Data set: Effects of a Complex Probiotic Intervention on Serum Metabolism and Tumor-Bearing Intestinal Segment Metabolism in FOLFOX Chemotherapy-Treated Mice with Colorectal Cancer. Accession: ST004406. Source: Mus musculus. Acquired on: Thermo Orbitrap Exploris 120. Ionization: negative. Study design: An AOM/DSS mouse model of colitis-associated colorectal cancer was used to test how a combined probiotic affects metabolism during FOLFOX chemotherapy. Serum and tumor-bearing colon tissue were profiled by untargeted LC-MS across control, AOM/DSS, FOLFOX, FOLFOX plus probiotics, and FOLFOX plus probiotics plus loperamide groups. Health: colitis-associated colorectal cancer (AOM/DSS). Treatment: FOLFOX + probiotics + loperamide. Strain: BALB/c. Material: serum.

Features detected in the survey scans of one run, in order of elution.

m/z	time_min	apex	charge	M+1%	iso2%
103.003	3.11	5.2e4	-	-	-
450.843	3.11	4.4e4	-	-	-
117.954	3.11	4.1e4	-	-	-
174.992	3.11	4.0e4	-	-	-
336.835	3.11	3.4e4	-	-	-
238.858	3.11	3.2e4	-	-	-
116.035	3.12	4.6e5	1	5	-
158.045	3.12	1.1e5	-	-	-
296.098	3.12	9.2e4	-	-	-
572.859	3.12	5.4e4	-	-	-
191.019	3.12	3.9e4	-	-	-
164.937	3.12	3.8e4	-	-	-
432.871	3.12	3.8e4	-	-	-
395.853	3.12	3.3e4	-	-	-
514.817	3.12	2.6e4	-	-	-
162.939	3.13	4.6e5	-	-	-
474.882	3.13	5.1e4	-	-	-
334.895	3.13	4.5e4	-	-	-
530.848	3.13	4.0e4	-	-	-
216.986	3.13	3.5e4	-	-	-
493.830	3.13	3.4e4	-	-	-
353.843	3.13	2.8e4	-	-	-
612.794	3.13	2.6e4	-	-	-
196.072	3.15	2.9e5	-	-	-
376.905	3.15	5.3e4	-	-	-
495.267	3.15	3.1e4	-	-	-
278.928	3.16	4.1e4	-	-	-
325.088	3.16	3.0e4	-	-	-
188.056	3.16	3.0e4	-	-	-
242.051	3.17	3.2e5	1	7	-
88.040	3.17	2.6e5	-	-	-
341.083	3.17	2.3e5	1	13	-
163.061	3.17	7.1e4	-	-	-
253.056	3.17	4.9e4	-	-	-
413.167	3.17	3.6e4	-	-	-
133.014	3.17	3.1e4	-	-	-
216.098	3.19	1.8e5	-	-	-
173.056	3.19	1.6e5	-	-	-
131.046	3.19	1.5e5	-	-	-
102.056	3.20	9.7e4	-	-	-
281.102	3.20	4.0e4	-	-	-
170.057	3.21	2.7e4	-	-	-
199.097	3.23	1.1e5	-	-	-
271.154	3.23	7.0e4	-	-	-
307.083	3.23	4.9e4	-	-	-
458.908	3.23	2.8e4	-	-	-
478.984	3.24	3.0e4	-	-	-
324.072	3.25	3.4e5	-	-	-
201.113	3.25	1.6e5	-	-	-
165.019	3.25	4.6e4	-	-	-
360.931	3.25	3.6e4	-	-	-
389.999	3.29	8.1e5	-	-	-
803.959	3.30	1.7e6	-	-	-
171.027	3.30	1.5e6	-	-	-
127.001	3.30	1.5e6	-	-	-
291.006	3.30	1.0e6	-	-	-
710.979	3.30	8.8e5	-	-	-
649.006	3.30	8.2e5	-	-	-
402.998	3.30	7.6e5	-	-	-
581.040	3.30	5.2e5	-	-	-
499.038	3.30	5.0e5	-	-	-
1161.491	3.31	2.1e6	-	-	-
956.485	3.31	2.0e6	-	-	-
792.981	3.31	1.2e6	-	-	-
567.004	3.31	1.1e6	-	-	-
576.996	3.31	1.0e6	-	-	-
96.756	3.31	4.6e5	-	-	-
179.055	3.31	4.3e5	-	-	-
756.538	3.32	1.8e6	-	-	-
1079.489	3.32	1.7e6	2	69	-
619.017	3.32	1.3e6	-	-	-
956.988	3.32	9.3e5	-	-	-
701.020	3.32	9.3e5	-	-	-
115.894	3.32	7.0e5	-	-	-
85.335	3.32	6.7e5	-	-	-
699.500	3.32	6.2e5	-	-	-
82.003	3.32	6.0e5	-	-	-
89.891	3.32	5.0e5	-	-	-
335.032	3.32	4.7e5	-	-	-
716.008	3.32	4.5e5	-	-	-
70.560	3.32	3.8e5	-	-	-
76.256	3.32	3.5e5	-	-	-
117.226	3.32	3.4e5	-	-	-
553.011	3.32	2.9e5	-	-	-
686.516	3.33	2.0e6	2	57	-
645.013	3.33	1.9e6	2	54	-
97.672	3.33	1.7e6	-	-	-
70.449	3.33	1.7e6	-	-	-
79.560	3.33	1.4e6	-	-	-
1160.372	3.33	1.1e6	-	-	-
1133.039	3.33	1.1e6	-	-	-
106.783	3.33	1.0e6	-	-	-
109.445	3.33	9.0e5	-	-	-
1105.701	3.33	8.8e5	-	-	-
1097.714	3.33	8.4e5	-	-	-
1152.386	3.33	7.0e5	-	-	-
485.001	3.33	6.5e5	-	-	-
1125.382	3.33	6.5e5	-	-	-
88.671	3.33	6.4e5	-	-	-
99.003	3.33	5.9e5	-	-	-
118.557	3.33	5.8e5	-	-	-
1132.973	3.33	5.6e5	-	-	-
103.558	3.33	5.6e5	-	-	-
797.992	3.33	5.5e5	-	-	-
306.013	3.33	5.3e5	-	-	-
117.258	3.33	5.2e5	-	-	-
96.757	3.33	5.2e5	-	-	-
783.023	3.33	5.2e5	-	-	-
112.670	3.33	4.9e5	-	-	-
483.043	3.33	4.6e5	-	-	-
80.780	3.33	4.0e5	-	-	-
997.487	3.34	1.9e6	-	-	-
673.025	3.34	1.7e6	-	-	-
91.222	3.34	1.1e6	-	-	-
1179.723	3.34	1.1e6	-	-	-
1168.695	3.34	1.0e6	-	-	-
1187.707	3.34	1.0e6	-	-	-
94.447	3.34	7.1e5	-	-	-
401.040	3.34	5.8e5	-	-	-
565.045	3.34	5.5e5	-	-	-
137.759	3.34	4.3e5	-	-	-
95.778	3.34	4.2e5	-	-	-
124.001	3.34	3.1e5	-	-	-
104.890	3.34	3.0e5	-	-	-
72.999	3.35	1.5e6	-	-	-
373.009	3.35	1.5e6	-	-	-
82.111	3.35	1.3e6	-	-	-
537.014	3.35	1.3e6	-	-	-
1132.471	3.35	1.2e6	-	-	-
1173.475	3.35	1.2e6	2	80	-
77.555	3.35	5.3e5	-	-	-
155.032	3.35	4.6e5	-	-	-
690.989	3.35	4.0e5	-	-	-
677.493	3.35	4.0e5	-	-	-
1049.966	3.36	2.1e6	-	-	-
1131.970	3.36	1.8e6	-	-	-
1020.946	3.36	1.8e6	1	24	-
1102.949	3.36	1.5e6	-	-	-
635.988	3.36	1.5e6	2	39	-
845.462	3.36	1.4e6	2	70	-
1143.951	3.36	1.4e6	-	-	-
886.464	3.36	1.4e6	2	54	-
575.493	3.36	1.4e6	-	-	-
533.990	3.36	1.3e6	-	-	-
927.464	3.36	1.2e6	2	104	-
1050.470	3.36	1.2e6	-	-	-
1009.468	3.36	1.2e6	2	132	-
1091.471	3.36	1.1e6	2	87	-
942.994	3.36	1.0e6	-	-	-
770.973	3.36	9.4e5	2	53	-
141.030	3.36	7.4e5	-	-	-
1103.452	3.36	7.0e5	-	-	-
717.993	3.36	5.3e5	-	-	-
689.472	3.36	5.2e5	-	-	-
73.029	3.36	3.4e5	-	-	-
979.944	3.37	1.7e6	-	-	-
897.942	3.37	1.5e6	-	-	-
594.987	3.37	1.5e6	2	57	-
729.973	3.37	1.4e6	2	50	-
938.945	3.37	1.4e6	2	64	-
1114.930	3.37	1.4e6	-	-	-
1061.949	3.37	1.3e6	2	77	-
1032.926	3.37	1.2e6	-	-	-
804.460	3.37	1.1e6	-	-	-
676.991	3.37	1.1e6	-	-	-
968.466	3.37	1.0e6	2	87	-
966.955	3.37	9.8e5	-	-	-
1073.928	3.37	9.0e5	-	-	-
980.446	3.37	8.9e5	-	-	-
898.444	3.37	6.5e5	-	-	-
1048.959	3.37	5.9e5	-	-	-
823.955	3.37	5.8e5	-	-	-
472.002	3.37	5.8e5	-	-	-
811.976	3.37	5.4e5	-	-	-
141.033	3.37	5.2e5	-	-	-
1156.434	3.37	4.7e5	-	-	-
958.940	3.37	3.9e5	-	-	-
688.970	3.39	1.5e6	-	-	-
647.970	3.39	1.5e6	-	-	-
815.939	3.39	1.2e6	2	60	-
856.941	3.39	1.2e6	2	65	-
884.953	3.39	1.1e6	-	-	-
545.971	3.39	1.1e6	2	40	-
950.924	3.39	1.0e6	-	-	-
868.921	3.39	9.9e5	-	-	-
587.474	3.39	9.3e5	-	-	-
763.459	3.39	8.5e5	2	97	-
774.938	3.39	8.4e5	-	-	-
553.985	3.39	7.2e5	-	-	-
909.922	3.39	6.6e5	-	-	-
648.471	3.39	5.4e5	-	-	-
1003.908	3.39	5.0e5	-	-	-
141.000	3.39	4.8e5	-	-	-
101.024	3.39	4.7e5	-	-	-
835.937	3.39	4.3e5	-	-	-
783.457	3.39	2.7e5	-	-	-
1044.910	3.39	2.7e5	-	-	-
606.969	3.40	1.2e6	-	-	-
173.017	3.40	1.1e6	-	-	-
604.016	3.40	1.0e6	-	-	-
639.954	3.40	9.1e5	2	54	-
456.044	3.40	7.9e5	-	-	-
374.041	3.40	7.6e5	-	-	-
538.046	3.40	7.5e5	-	-	-
802.950	3.40	7.4e5	-	-	-
733.936	3.40	7.1e5	-	-	-
700.951	3.40	6.4e5	-	-	-
741.951	3.40	5.8e5	-	-	-
119.016	3.40	5.8e5	-	-	-
522.015	3.40	5.7e5	-	-	-
827.920	3.40	5.6e5	-	-	-
786.919	3.40	5.3e5	-	-	-
681.456	3.40	4.8e5	-	-	-
683.487	3.40	3.7e5	-	-	-
504.969	3.40	3.6e5	-	-	-
601.485	3.40	3.4e5	-	-	-
794.934	3.40	3.4e5	-	-	-
620.050	3.40	3.4e5	-	-	-
89.043	3.40	3.2e5	-	-	-
1056.889	3.40	3.1e5	-	-	-
103.040	3.40	2.8e5	-	-	-
662.482	3.40	2.7e5	-	-	-
440.012	3.40	2.3e5	-	-	-
532.981	3.41	2.0e6	-	-	-
130.062	3.41	1.5e6	-	-	-
450.978	3.41	1.4e6	-	-	-
540.076	3.41	1.4e6	-	-	-
294.067	3.41	1.4e6	-	-	-
598.953	3.41	1.1e6	1	14	-
646.039	3.41	1.1e6	-	-	-
622.079	3.41	9.3e5	-	-	-
480.055	3.41	8.0e5	-	-	-
398.052	3.41	7.9e5	-	-	-
728.042	3.41	7.8e5	-	-	-
565.967	3.41	7.2e5	-	-	-
692.935	3.41	6.2e5	-	-	-
659.950	3.41	5.2e5	-	-	-
210.035	3.41	3.0e5	-	-	-
734.440	3.41	2.5e5	-	-	-
292.038	3.41	2.5e5	-	-	-
726.013	3.41	2.5e5	-	-	-
750.023	3.41	2.3e5	-	-	-
557.951	3.41	2.3e5	-	-	-
381.008	3.41	2.2e5	-	-	-
128.032	3.41	2.1e5	-	-	-
316.049	3.42	8.0e5	-	-	-
234.046	3.42	6.2e5	-	-	-
564.037	3.42	5.7e5	-	-	-
618.949	3.42	3.5e5	-	-	-
745.918	3.42	2.7e5	-	-	-
892.883	3.42	1.9e5	-	-	-
87.008	3.42	1.8e5	-	-	-
933.885	3.42	1.0e5	-	-	-
172.957	3.43	1.3e6	-	-	-
217.002	3.43	6.9e5	1	8	-
196.993	3.43	4.5e5	-	-	-
232.924	3.43	4.1e5	-	-	-
704.916	3.43	3.9e5	-	-	-
651.935	3.43	3.5e5	-	-	-
638.945	3.43	3.3e5	-	-	-
130.050	3.43	3.3e5	-	-	-
712.931	3.43	2.7e5	-	-	-
671.930	3.43	2.7e5	-	-	-
112.985	3.43	2.1e5	-	-	-
299.005	3.43	2.1e5	-	-	-
130.087	3.43	2.0e5	-	-	-
798.900	3.43	2.0e5	-	-	-
219.175	3.43	1.7e5	-	-	-
75.008	3.43	1.7e5	-	-	-
724.913	3.43	1.6e5	-	-	-
765.914	3.43	1.3e5	-	-	-
129.019	3.43	8.6e4	-	-	-
368.975	3.44	9.0e5	1	9	-
516.950	3.44	4.7e5	-	-	-
577.947	3.44	2.7e5	-	-	-
663.915	3.44	2.1e5	-	-	-
101.980	3.44	2.1e5	-	-	-
610.933	3.44	2.0e5	-	-	-
569.932	3.44	1.8e5	-	-	-
194.905	3.44	1.8e5	-	-	-
116.928	3.44	1.7e5	-	-	-
810.881	3.44	1.5e5	-	-	-
683.911	3.44	1.2e5	-	-	-
115.003	3.44	1.1e5	-	-	-
581.912	3.44	1.1e5	-	-	-
834.842	3.44	1.0e5	-	-	-
744.909	3.44	9.6e4	-	-	-
536.946	3.44	9.6e4	-	-	-
141.040	3.44	8.8e4	-	-	-
769.879	3.44	8.6e4	-	-	-
286.973	3.45	5.5e5	-	-	-
622.914	3.45	3.2e5	-	-	-
201.025	3.45	2.5e5	-	-	-
302.121	3.45	2.1e5	-	-	-
183.027	3.45	1.9e5	-	-	-
556.942	3.45	1.7e5	-	-	-
630.929	3.45	1.5e5	2	42	-
474.939	3.45	1.4e5	-	-	-
728.877	3.45	1.3e5	-	-	-
675.896	3.45	1.2e5	-	-	-
716.897	3.45	1.2e5	-	-	-
182.988	3.45	1.1e5	-	-	-
589.928	3.45	1.0e5	-	-	-
736.894	3.45	9.5e4	-	-	-
863.863	3.45	8.1e4	-	-	-
580.903	3.45	7.1e4	-	-	-
157.970	3.45	6.8e4	-	-	-
426.960	3.45	6.2e4	-	-	-
875.843	3.45	5.8e4	-	-	-
998.849	3.45	5.4e4	-	-	-
376.905	3.45	4.9e4	-	-	-
768.872	3.45	4.8e4	-	-	-
220.118	3.46	9.8e5	-	-	-
146.082	3.46	4.0e5	-	-	-
434.947	3.46	3.7e5	-	-	-
204.970	3.46	3.5e5	-	-	-
352.944	3.46	2.5e5	-	-	-
123.902	3.46	1.9e5	-	-	-
540.911	3.46	1.4e5	-	-	-
270.941	3.46	1.4e5	-	-	-
392.937	3.46	1.1e5	-	-	-
310.934	3.46	7.5e4	-	-	-
822.862	3.46	6.9e4	-	-	-
613.889	3.46	6.0e4	-	-	-
654.890	3.46	5.9e4	-	-	-
283.255	3.46	5.9e4	-	-	-
458.908	3.46	5.8e4	-	-	-
748.875	3.46	5.5e4	-	-	-
560.908	3.46	5.3e4	-	-	-
495.944	3.46	4.1e4	-	-	-
642.910	3.47	9.9e4	-	-	-
781.860	3.47	8.6e4	-	-	-
646.875	3.47	8.6e4	-	-	-
634.895	3.47	8.3e4	-	-	-
662.907	3.47	7.5e4	-	-	-
262.954	3.47	5.2e4	-	-	-
793.840	3.47	5.1e4	-	-	-
981.807	3.47	5.1e4	-	-	-
593.893	3.47	5.0e4	-	-	-
148.043	3.47	2.8e4	-	-	-
687.876	3.49	8.0e4	-	-	-
344.957	3.49	4.6e4	-	-	-
171.065	3.49	4.0e4	-	-	-
126.904	3.49	3.9e4	-	-	-
195.905	3.49	3.8e4	-	-	-
740.858	3.49	3.5e4	-	-	-
887.823	3.49	3.4e4	-	-	-
99.006	3.50	1.6e6	-	-	-
131.034	3.50	1.2e5	-	-	-
337.093	3.50	1.2e5	-	-	-
200.053	3.50	1.0e5	-	-	-
305.248	3.50	5.8e4	-	-	-
158.043	3.50	4.6e4	-	-	-
293.113	3.50	4.0e4	-	-	-
384.949	3.50	3.0e4	-	-	-
340.066	3.51	8.4e4	-	-	-
239.076	3.52	9.3e5	1	11	-
286.059	3.52	8.6e5	-	-	-
179.055	3.52	7.0e5	-	-	-
242.051	3.52	4.1e5	-	-	-
368.062	3.52	2.0e5	-	-	-
341.108	3.53	2.1e5	-	-	-
173.092	3.53	1.7e5	-	-	-
173.081	3.53	1.4e5	-	-	-
259.129	3.53	4.8e4	-	-	-
159.029	3.53	4.3e4	-	-	-
321.146	3.53	3.1e4	-	-	-
121.029	3.55	4.4e5	1	7	-
249.996	3.55	4.0e5	-	-	-
290.019	3.56	1.3e6	-	-	-
312.001	3.56	6.0e5	-	-	-
292.015	3.56	5.9e4	-	-	-
215.092	3.57	4.9e4	-	-	-
393.083	3.57	4.4e4	-	-	-
146.958	3.57	4.0e4	-	-	-
696.930	3.57	2.9e4	-	-	-
548.955	3.59	4.8e4	-	-	-
224.023	3.60	1.4e5	-	-	-
217.119	3.60	1.4e5	-	-	-
970.477	3.60	5.2e4	2	92	-
630.958	3.60	4.7e4	-	-	-
162.939	3.60	3.3e4	-	-	-
272.882	3.60	3.3e4	-	-	-
225.064	3.61	1.6e5	-	-	-
299.100	3.61	1.4e5	-	-	-
147.963	3.61	4.6e4	-	-	-
173.009	3.61	3.9e4	-	-	-
495.964	3.61	3.3e4	-	-	-
614.929	3.62	4.0e4	-	-	-
466.953	3.62	3.4e4	-	-	-
577.969	3.62	3.2e4	-	-	-
159.066	3.64	8.1e4	-	-	-
108.093	3.64	4.8e4	-	-	-
203.028	3.65	3.8e5	-	-	-
150.031	3.65	8.8e4	-	-	-
657.320	3.65	6.9e4	-	-	-
404.103	3.66	4.7e4	-	-	-
743.042	3.66	4.1e4	-	-	-
345.068	3.66	3.6e4	-	-	-
187.024	3.66	3.1e4	-	-	-
